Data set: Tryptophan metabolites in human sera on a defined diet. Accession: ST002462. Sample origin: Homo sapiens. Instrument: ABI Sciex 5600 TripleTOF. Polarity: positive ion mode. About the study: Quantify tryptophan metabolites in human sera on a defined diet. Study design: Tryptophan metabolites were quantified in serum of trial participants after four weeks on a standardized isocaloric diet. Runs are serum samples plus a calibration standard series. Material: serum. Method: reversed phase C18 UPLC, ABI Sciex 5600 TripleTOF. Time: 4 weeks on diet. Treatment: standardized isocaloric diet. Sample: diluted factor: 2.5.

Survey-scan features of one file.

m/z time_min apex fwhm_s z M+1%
245.884 7.13 8.8e1 25 - -
184.118 7.13 8.4e1 21 - -
230.919 7.13 7.6e1 23 - -
271.297 7.13 7.5e1 25 - -
223.120 7.17 2.2e2 7 - -
262.887 7.17 1.1e2 32 - -
181.117 7.21 5.7e2 7 - -
252.185 7.21 4.9e2 9 - -
300.253 7.21 3.7e2 16 - -
212.187 7.21 2.6e2 18 - -
221.141 7.21 1.6e2 37 - -
195.158 7.21 1.4e2 18 - -
132.057 7.25 9.5e2 9 - -
233.003 7.25 8.8e2 9 - -
148.055 7.25 1.1e2 23 - -
96.053 7.25 7.9e1 30 - -
234.008 7.28 2.6e2 44 - -
167.123 7.28 2.2e2 16 - -
261.162 7.28 1.8e2 14 - -
225.138 7.28 1.5e2 16 - -
268.136 7.28 1.3e2 16 - -
127.971 7.28 1.2e2 25 - -
197.106 7.28 1.2e2 76 - -
182.981 7.28 1.2e2 57 - -
196.934 7.28 1.0e2 46 - -
75.950 7.28 9.3e1 46 - -
143.948 7.28 9.0e1 25 - -
123.110 7.28 8.6e1 23 - -
121.039 7.28 5.7e1 30 - -
90.514 7.32 1.9e2 48 - -
74.065 7.32 6.1e1 44 - -
311.184 7.36 7.6e2 16 - -
351.197 7.36 5.9e2 9 - -
253.172 7.36 4.6e2 16 - -
118.097 7.36 3.9e2 25 - -
317.232 7.36 3.3e2 16 - -
465.503 7.36 3.1e2 9 - -
413.318 7.36 3.0e2 14 - -
131.980 7.36 2.7e2 21 - -
187.080 7.36 2.6e2 25 - -
279.152 7.36 2.4e2 18 - -
155.098 7.36 2.4e2 11 - -
371.149 7.36 2.4e2 16 - -
305.195 7.36 2.2e2 28 - -
392.336 7.36 2.1e2 23 - -
101.949 7.36 2.0e2 14 - -
141.107 7.36 1.7e2 28 - -
218.951 7.36 1.7e2 16 - -
83.945 7.36 1.4e2 18 - -
102.100 7.36 1.2e2 37 - -
188.074 7.36 1.2e2 30 - -
154.982 7.36 1.1e2 14 - -
241.912 7.36 1.0e2 18 - -
86.066 7.36 1.0e2 51 - -
131.963 7.36 9.8e1 30 - -
113.117 7.36 7.5e1 34 - -
271.185 7.40 7.5e2 12 - -
198.171 7.40 2.7e2 14 - -
269.168 7.40 2.1e2 12 - -
241.133 7.40 1.9e2 21 - -
156.121 7.40 1.2e2 41 - -
136.125 7.40 8.8e1 23 - -
183.094 7.40 7.9e1 23 - -
121.076 7.40 6.2e1 18 - -
157.101 7.44 9.6e2 9 - -
344.134 7.44 9.2e2 14 - -
153.106 7.44 6.4e2 9 - -
281.087 7.44 5.2e2 12 - -
107.095 7.44 5.0e2 11 - -
143.120 7.44 4.8e2 7 - -
155.122 7.44 4.7e2 12 - -
135.093 7.44 4.6e2 9 - -
83.091 7.44 3.5e2 16 - -
123.091 7.44 3.4e2 9 - -
246.198 7.44 2.9e2 7 - -
111.090 7.44 2.9e2 14 - -
272.065 7.44 2.9e2 12 - -
230.126 7.44 2.2e2 18 - -
139.089 7.44 2.1e2 21 - -
93.077 7.44 1.4e2 28 - -
191.954 7.44 6.4e1 14 - -
270.311 7.48 1.1e2 94 - -
157.137 7.48 1.1e2 23 - -
414.330 7.48 8.2e1 18 - -
197.138 7.51 1.1e3 9 - -
332.095 7.51 7.2e2 9 - -
271.121 7.51 7.1e2 11 - -
111.054 7.51 6.2e2 11 - -
101.068 7.51 5.3e2 14 - -
268.184 7.51 4.5e2 21 - -
83.055 7.51 2.3e2 9 - -
351.268 7.51 2.3e2 14 - -
179.125 7.51 2.3e2 11 - -
142.979 7.51 2.3e2 28 - -
303.171 7.51 2.2e2 11 - -
237.136 7.51 1.8e2 21 - -
172.994 7.51 1.6e2 23 - -
155.018 7.51 1.6e2 11 - -
200.094 7.51 1.0e2 21 - -
237.172 7.51 1.0e2 16 - -
118.949 7.51 9.9e1 46 - -
185.111 7.51 9.5e1 23 - -
293.174 7.55 3.6e2 18 - -
69.998 7.55 3.0e2 48 - -
210.964 7.55 8.2e1 28 - -
435.312 7.59 6.1e2 9 - -
226.167 7.59 5.6e2 16 - -
413.323 7.59 4.7e2 16 - -
97.963 7.59 3.5e2 28 - -
341.138 7.59 2.9e2 16 - -
279.124 7.59 2.8e2 74 - -
279.190 7.59 2.8e2 11 - -
183.121 7.59 2.8e2 9 - -
261.157 7.59 2.5e2 14 - -
311.270 7.59 2.4e2 11 - -
207.124 7.59 2.1e2 14 - -
163.092 7.59 2.1e2 28 - -
101.973 7.59 2.1e2 23 - -
158.134 7.59 1.9e2 25 - -
226.205 7.59 1.7e2 30 - -
217.884 7.59 1.6e2 51 - -
201.030 7.59 1.5e2 34 - -
184.905 7.59 1.5e2 69 - -
225.283 7.59 1.5e2 44 - -
367.344 7.59 1.5e2 23 - -
150.041 7.59 1.4e2 16 - -
218.132 7.59 1.4e2 32 - -
176.991 7.59 1.3e2 18 - -
94.073 7.59 1.2e2 76 - -
85.071 7.59 1.2e2 11 - -
223.158 7.59 1.1e2 28 - -
199.192 7.59 1.1e2 21 - -
177.074 7.59 1.0e2 18 - -
209.965 7.59 9.8e1 14 - -
153.070 7.59 9.4e1 11 - -
152.087 7.59 6.3e1 25 - -
312.255 7.63 4.3e2 14 - -
391.334 7.63 4.1e2 32 - -
151.126 7.63 3.2e2 14 - -
139.125 7.63 3.1e2 21 - -
123.128 7.63 2.5e2 14 - -
133.114 7.63 2.3e2 21 - -
430.356 7.63 1.9e2 11 - -
81.076 7.63 1.9e2 14 - -
383.340 7.63 1.6e2 25 - -
384.344 7.63 1.6e2 7 - -
234.118 7.63 1.5e2 21 - -
261.177 7.63 1.4e2 32 - -
381.327 7.63 7.9e1 18 - -
211.156 7.67 7.0e2 14 - -
123.091 7.67 6.7e2 11 - -
151.091 7.67 5.1e2 14 - -
141.104 7.67 2.9e2 9 - -
229.172 7.67 1.5e2 32 - -
355.113 7.67 1.2e2 28 - -
239.096 7.67 1.1e2 25 - -
160.112 7.67 8.0e1 25 - -
111.126 7.67 7.6e1 9 - -
195.120 7.71 9.1e2 7 - -
109.110 7.71 5.7e2 9 - -
272.066 7.71 2.9e2 9 - -
253.209 7.71 1.1e2 30 - -
158.098 7.71 8.0e1 32 - -
300.252 7.74 1.9e2 14 - -
167.088 7.78 1.6e2 9 - -
205.082 7.78 1.6e2 11 - -
235.162 7.78 7.0e1 18 - -
138.993 7.82 2.0e2 34 - -
303.920 7.82 1.7e2 21 - -
203.078 7.82 1.6e2 18 - -
162.014 7.82 1.3e2 30 - -
155.063 7.82 1.2e2 14 - -
281.174 7.82 1.2e2 25 - -
118.949 7.82 1.2e2 53 - -
172.116 7.82 9.0e1 9 - -
352.355 7.86 7.1e2 18 - -
311.182 7.86 7.1e2 7 - -
194.137 7.86 5.7e2 18 - -
271.185 7.86 5.1e2 7 - -
391.332 7.86 4.8e2 14 - -
172.151 7.86 4.5e2 9 - -
210.134 7.86 4.2e2 21 - -
205.108 7.86 3.8e2 18 - -
479.343 7.86 3.4e2 14 - -
241.280 7.86 2.5e2 18 - -
239.156 7.86 2.4e2 7 - -
339.279 7.86 2.4e2 21 - -
125.107 7.86 2.3e2 28 - -
279.194 7.86 2.2e2 16 - -
253.173 7.86 2.0e2 16 - -
142.137 7.86 1.6e2 9 - -
135.092 7.86 1.6e2 21 - -
243.912 7.86 1.5e2 78 - -
327.115 7.86 1.4e2 14 - -
314.191 7.86 1.2e2 25 - -
125.977 7.86 1.2e2 51 - -
355.155 7.86 1.2e2 25 - -
182.981 7.86 1.1e2 39 - -
138.000 7.86 9.8e1 32 - -
86.067 7.86 9.6e1 18 - -
